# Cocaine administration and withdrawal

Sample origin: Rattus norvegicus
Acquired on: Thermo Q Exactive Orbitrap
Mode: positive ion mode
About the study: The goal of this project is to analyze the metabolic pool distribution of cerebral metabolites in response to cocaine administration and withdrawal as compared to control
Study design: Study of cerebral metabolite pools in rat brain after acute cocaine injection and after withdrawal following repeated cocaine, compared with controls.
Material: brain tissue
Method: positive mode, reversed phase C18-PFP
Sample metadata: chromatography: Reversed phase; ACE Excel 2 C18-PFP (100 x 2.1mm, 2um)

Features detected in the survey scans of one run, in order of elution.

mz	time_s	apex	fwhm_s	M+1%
484.4	132	8.8e4	2	38
566.5	132	5.3e4	2	36
599.3	132	4.5e4	2	-
312.0	132	4.2e4	2	-
323.2	132	3.5e4	2	-
580.3	132	3.0e4	2	-
435.9	132	6.7e4	3	21
491.4	132	6.2e4	3	-
193.2	132	6.0e4	3	-
301.3	132	5.8e4	2	-
213.0	133	1.1e5	2	-
402.9	133	6.4e4	2	-
192.2	133	6.4e4	2	-
662.0	133	6.2e4	2	-
194.2	133	5.0e4	4	-
345.9	133	3.6e4	2	-
354.2	134	9.8e4	2	-
413.1	134	9.1e4	3	-
397.8	134	6.0e4	2	-
490.8	134	4.8e4	2	32
288.2	134	1.3e5	2	26
817.9	134	1.2e5	2	-
807.8	134	7.7e4	3	23
117.2	134	5.8e4	4	-
426.8	134	3.7e4	2	-
869.7	134	3.4e4	2	-
338.8	134	3.4e4	2	-
281.2	134	8.3e4	2	12
443.0	134	5.6e4	2	27
83.0	134	3.8e4	4	-
261.2	135	6.2e4	2	-
239.1	135	5.1e4	2	-
298.1	135	3.9e4	2	-
546.4	135	3.8e4	2	-
164.1	135	4.7e4	2	-
366.2	135	4.2e4	1	-
364.6	135	4.1e4	2	-
377.4	135	3.5e4	2	-
488.3	135	3.3e4	2	48
456.6	136	6.6e4	2	-
203.1	136	4.1e4	2	-
457.6	136	3.4e4	2	-
435.1	136	7.5e4	2	-
295.1	136	6.1e4	2	-
541.2	136	4.8e4	2	32
442.0	136	4.0e4	2	-
478.7	136	3.0e4	2	43
579.8	137	1.0e5	2	10
494.7	137	8.9e4	2	12
513.6	137	5.7e4	2	-
482.5	137	5.1e4	2	36
337.1	137	3.6e4	3	-
466.8	137	3.6e4	2	-
741.7	137	3.6e4	2	33
526.2	137	3.0e4	2	-
316.3	138	1.3e5	2	26
569.6	138	3.7e4	2	-
368.9	138	3.5e4	3	-
301.3	138	9.5e4	2	29
663.0	138	5.5e4	2	-
612.7	138	7.8e4	4	-
204.2	138	4.7e4	17	-
764.4	138	3.8e4	2	-
368.0	139	1.1e5	3	-
482.0	139	6.2e4	2	-
467.1	139	4.7e4	2	33
402.2	139	4.4e4	2	-
324.2	139	4.1e4	2	34
448.3	139	3.4e4	2	-
518.9	139	3.0e4	5	-
556.6	140	4.1e4	2	-
565.5	140	3.0e4	3	41
300.3	141	8.6e4	2	-
663.9	141	4.9e4	3	26
695.7	141	4.3e4	3	-
664.5	141	4.1e4	3	-
212.2	141	4.0e4	4	-
234.0	141	3.5e4	19	-
761.2	141	1.1e5	2	-
476.5	141	8.7e4	2	-
478.1	141	4.3e4	3	-
356.1	141	5.1e4	2	27
760.2	141	4.9e4	1	-
221.2	141	3.0e4	10	-
306.3	142	9.3e4	2	29
460.2	142	5.3e4	2	45
431.1	142	8.0e4	2	35
194.1	142	7.8e4	2	-
888.7	142	5.7e4	2	-
225.3	142	4.6e4	3	-
577.7	142	3.5e4	2	54
611.1	142	3.1e4	3	-
686.6	143	8.0e4	2	-
515.1	143	6.4e4	2	47
295.1	143	6.2e4	2	-
557.9	143	6.9e4	2	-
595.8	143	6.4e4	2	-
137.2	143	4.0e4	2	-
176.1	143	3.8e4	2	-
418.7	143	3.4e4	2	-
159.1	143	3.3e4	5	-
172.1	143	6.1e4	2	-
596.6	143	5.1e4	2	-
162.1	143	4.0e4	19	-
153.2	143	3.4e4	40	-
213.8	143	3.1e4	2	-
440.9	144	1.3e5	1	17
145.2	144	9.6e4	20	-
451.8	144	4.7e4	2	-
144.3	144	3.9e4	2	-
610.4	144	3.5e4	5	-
292.3	145	3.5e4	3	-
382.5	145	8.4e4	1	-
87.2	145	6.4e4	19	-
703.9	145	4.7e4	2	-
526.4	145	4.5e4	5	-
173.0	145	3.9e4	19	-
344.8	145	1.0e5	2	-
604.2	145	7.7e4	3	-
454.5	145	3.4e4	3	-
594.6	145	3.1e4	2	-
526.9	146	1.3e5	4	-
181.0	146	1.0e5	19	-
627.7	146	3.3e4	2	-
182.1	146	2.9e4	20	-
604.7	146	3.9e4	4	63
316.5	146	3.7e4	5	-
457.2	147	1.0e5	2	-
262.1	147	6.6e4	2	23
622.6	147	3.5e4	2	61
462.8	147	1.1e5	2	-
529.1	147	5.4e4	3	-
697.7	147	5.1e4	3	-
976.2	147	5.1e4	2	20
510.2	147	4.4e4	3	36
813.7	147	1.3e5	2	-
518.5	147	1.3e5	2	-
375.2	147	9.5e4	2	23
413.0	147	8.5e4	2	20
501.0	147	7.8e4	2	-
529.4	147	6.3e4	4	-
610.7	147	5.1e4	2	-
812.8	147	5.1e4	2	-
776.8	147	4.1e4	3	-
455.7	147	3.0e4	4	38
794.5	148	1.4e5	3	18
283.2	148	6.8e4	2	-
305.2	148	6.8e4	2	31
253.3	148	3.9e4	2	-
843.2	148	3.4e4	2	-
438.1	148	3.0e4	6	-
482.5	148	8.6e4	2	-
642.8	148	7.6e4	2	-
652.2	148	6.9e4	2	-
643.7	148	5.2e4	4	-
489.8	148	3.5e4	2	-
427.5	149	1.2e5	3	-
253.9	149	1.2e5	2	19
224.1	149	7.6e4	2	-
160.1	149	7.4e4	2	-
576.9	149	6.8e4	2	-
314.2	149	5.9e4	2	-
489.2	149	5.2e4	2	-
709.5	149	4.7e4	2	-
495.5	149	4.5e4	2	-
545.2	149	4.5e4	2	-
177.0	149	3.4e4	10	-
259.1	149	3.4e4	3	-
432.9	149	3.1e4	2	-
494.9	149	1.3e5	2	18
426.2	149	5.3e4	4	-
354.2	149	8.4e4	2	26
659.6	149	6.4e4	2	-
228.2	149	6.3e4	20	-
628.0	149	4.6e4	2	48
761.5	149	3.4e4	2	-
491.1	149	3.2e4	4	-
649.7	150	5.3e4	2	-
488.5	150	3.6e4	4	-
327.7	150	3.2e4	2	-
430.6	150	1.2e5	2	-
500.2	150	8.1e4	2	-
218.1	150	4.9e4	3	-
457.4	150	3.9e4	3	-
593.2	150	3.0e4	3	-
653.1	151	1.0e5	2	-
500.0	151	8.5e4	4	-
212.2	151	3.1e4	5	-
541.9	151	1.2e5	3	50
458.2	151	3.4e4	3	-
486.2	151	6.0e4	3	-
524.3	151	3.4e4	4	-
537.5	152	1.1e5	2	26
487.5	152	8.1e4	3	34
805.7	152	5.3e4	3	-
528.4	152	4.5e4	4	-
621.9	152	4.2e4	2	-
165.0	152	3.4e4	19	-
199.0	152	6.6e4	2	-
705.6	152	4.4e4	3	-
305.2	152	4.3e4	2	-
983.5	152	4.3e4	3	36
214.0	152	3.3e4	2	-
805.4	152	3.3e4	4	-
797.5	152	3.0e4	5	-
598.6	153	9.9e4	4	-
402.5	153	9.8e4	3	-
179.2	153	4.8e4	2	-
797.1	153	3.1e4	6	-
414.1	153	9.9e4	3	-
612.2	153	9.9e4	2	36
597.4	153	4.6e4	3	-
611.5	153	4.3e4	1	-
206.1	153	4.1e4	7	-
459.2	153	3.8e4	2	-
129.2	153	3.0e4	12	-
648.3	153	1.0e5	2	39
516.9	153	7.7e4	2	22
300.0	153	6.0e4	3	-
192.2	153	6.0e4	3	-
406.9	153	4.0e4	2	-
609.2	153	3.6e4	3	-
758.5	153	3.4e4	2	-
864.2	153	3.3e4	2	-
736.3	153	3.3e4	4	45
285.0	153	3.0e4	4	-
610.0	153	3.0e4	7	-
841.2	153	3.0e4	5	54
446.9	154	1.3e5	3	-
365.3	154	1.2e5	2	30
452.5	154	1.1e5	1	-
432.1	154	9.3e4	2	-
442.7	154	9.2e4	2	-
552.7	154	8.9e4	2	-
571.9	154	7.2e4	4	-
572.5	154	6.3e4	4	-
626.3	154	5.9e4	2	-
501.3	154	5.4e4	2	-
671.6	154	5.3e4	3	-
451.7	154	5.1e4	4	-
594.0	154	4.8e4	3	-
381.2	154	4.6e4	2	-
249.2	154	4.3e4	6	-
774.6	154	3.9e4	4	-
592.8	154	3.8e4	2	-
498.8	154	3.7e4	1	-
348.2	154	3.7e4	2	-
636.6	154	3.3e4	4	-
398.2	154	3.1e4	5	-
882.8	154	3.0e4	1	-
557.8	154	1.2e5	2	53
534.2	154	1.1e5	2	-
151.2	154	1.0e5	7	-
483.2	154	8.5e4	2	-
390.0	154	7.4e4	4	-
556.8	154	6.1e4	2	-
334.5	154	5.7e4	3	-
442.2	154	5.0e4	4	-
439.0	154	4.2e4	2	-
190.2	154	4.2e4	3	-
709.8	154	3.7e4	4	-
527.7	154	3.2e4	3	-
573.0	155	1.1e5	1	-
568.0	155	8.4e4	2	-
445.9	155	7.5e4	3	-
586.7	155	7.5e4	2	-
375.0	155	6.9e4	2	-
656.6	155	5.8e4	2	-
583.0	155	5.2e4	4	-
512.5	155	4.6e4	3	-
389.0	155	4.5e4	2	-
663.0	155	4.3e4	2	62
582.0	155	4.0e4	3	-
696.3	155	3.8e4	6	-
618.8	155	3.7e4	3	-
584.0	155	3.6e4	3	-
564.8	155	3.6e4	2	-
660.6	155	3.5e4	5	-
702.2	155	3.3e4	5	-
183.1	155	3.2e4	31	-
566.2	155	3.2e4	8	-
581.0	155	3.1e4	3	-
589.9	155	9.9e4	2	-
729.0	155	9.5e4	3	-
728.0	155	9.4e4	2	-
634.3	155	7.6e4	4	-
596.5	155	6.4e4	2	-
574.9	155	6.1e4	3	-
602.7	155	5.8e4	3	-
768.6	155	5.5e4	3	-
575.9	155	4.8e4	2	-
658.1	155	4.3e4	4	-
481.3	155	4.3e4	3	-
777.0	155	4.2e4	3	-
723.1	155	4.1e4	3	-
681.2	155	4.0e4	4	-
82.9	155	3.9e4	9	-
665.6	155	3.6e4	4	-
656.1	155	3.4e4	4	-
870.9	155	3.4e4	3	-
749.7	155	3.1e4	3	62
912.0	155	3.0e4	6	-
613.5	155	3.0e4	3	-
445.0	156	1.2e5	4	-
592.1	156	1.2e5	3	48
531.3	156	7.5e4	3	-
110.2	156	5.9e4	2	-
577.0	156	5.6e4	3	-
302.1	156	5.3e4	4	-
597.7	156	5.0e4	3	-
614.9	156	5.0e4	3	54
274.0	156	4.9e4	2	-
790.0	156	4.4e4	2	64
577.9	156	4.3e4	9	-
245.0	156	3.9e4	3	-
694.8	156	3.7e4	2	-
779.1	156	3.2e4	3	-
787.0	156	3.0e4	3	-
794.3	156	3.0e4	3	-
95.5	156	1.1e5	5	-
444.1	156	9.7e4	4	-
623.0	156	9.3e4	2	39
531.6	156	8.5e4	5	-
316.0	156	7.5e4	4	-
603.3	156	7.0e4	2	28
617.0	156	5.4e4	4	-
668.1	156	5.4e4	2	-
707.6	156	5.3e4	3	-
652.3	156	4.9e4	4	-
670.3	156	4.4e4	2	-
413.2	156	3.9e4	2	-
627.5	156	3.8e4	3	-
693.8	156	3.5e4	3	-
832.1	156	3.0e4	5	-
720.7	157	1.1e5	2	-
481.0	157	9.5e4	3	-
584.5	157	7.7e4	4	-
947.6	157	6.3e4	3	-
710.6	157	6.2e4	5	-
398.9	157	5.9e4	2	-
217.1	157	5.4e4	4	-
541.5	157	4.7e4	3	-
200.3	157	4.6e4	3	-
756.1	157	4.1e4	4	-
653.5	157	3.9e4	3	-
216.3	157	3.7e4	3	-
713.7	157	3.6e4	3	-
738.7	157	3.3e4	2	-
711.0	157	9.9e4	3	-
195.1	157	8.7e4	7	-
629.2	157	6.1e4	4	-
424.1	157	5.1e4	3	-
585.7	157	1.3e5	4	61
453.6	157	6.6e4	6	-
507.9	157	3.5e4	2	54
803.9	157	3.5e4	4	75
714.5	158	6.0e4	2	-
755.3	158	5.0e4	3	-
158.2	158	4.9e4	2	-
755.6	158	8.8e4	4	-
453.9	158	6.7e4	3	30
333.2	158	6.6e4	2	-
312.3	158	4.7e4	2	-
669.6	158	3.7e4	3	-
414.0	159	8.5e4	2	-
817.0	159	7.6e4	2	-
311.2	159	6.8e4	2	-
600.6	159	5.2e4	5	34
626.0	159	5.2e4	3	-
626.8	159	5.1e4	2	-
570.8	159	4.7e4	2	-
475.4	159	4.3e4	4	42
484.6	159	3.9e4	3	-
131.2	159	3.2e4	8	-
313.2	159	3.1e4	4	-
704.6	159	1.3e5	1	36
899.9	159	1.2e5	1	-
520.4	159	1.0e5	2	31
712.1	159	9.4e4	4	-
581.2	159	6.6e4	2	-
600.1	159	6.3e4	3	28
436.1	159	5.3e4	2	-
872.2	159	5.3e4	3	-
514.9	159	5.1e4	1	-
775.5	159	4.7e4	4	56
615.6	159	4.4e4	3	-
173.1	159	4.2e4	8	-
535.6	159	4.2e4	2	-
627.4	159	4.2e4	4	-
948.8	159	3.7e4	3	-
587.8	159	3.3e4	8	-
623.0	159	1.1e5	3	-
580.3	159	1.1e5	3	-
526.3	159	7.5e4	4	54
691.4	159	6.1e4	2	-
467.5	159	6.1e4	3	-
614.9	159	5.4e4	2	-
966.3	159	5.2e4	3	-
327.3	159	4.9e4	2	-
349.3	159	4.7e4	2	-
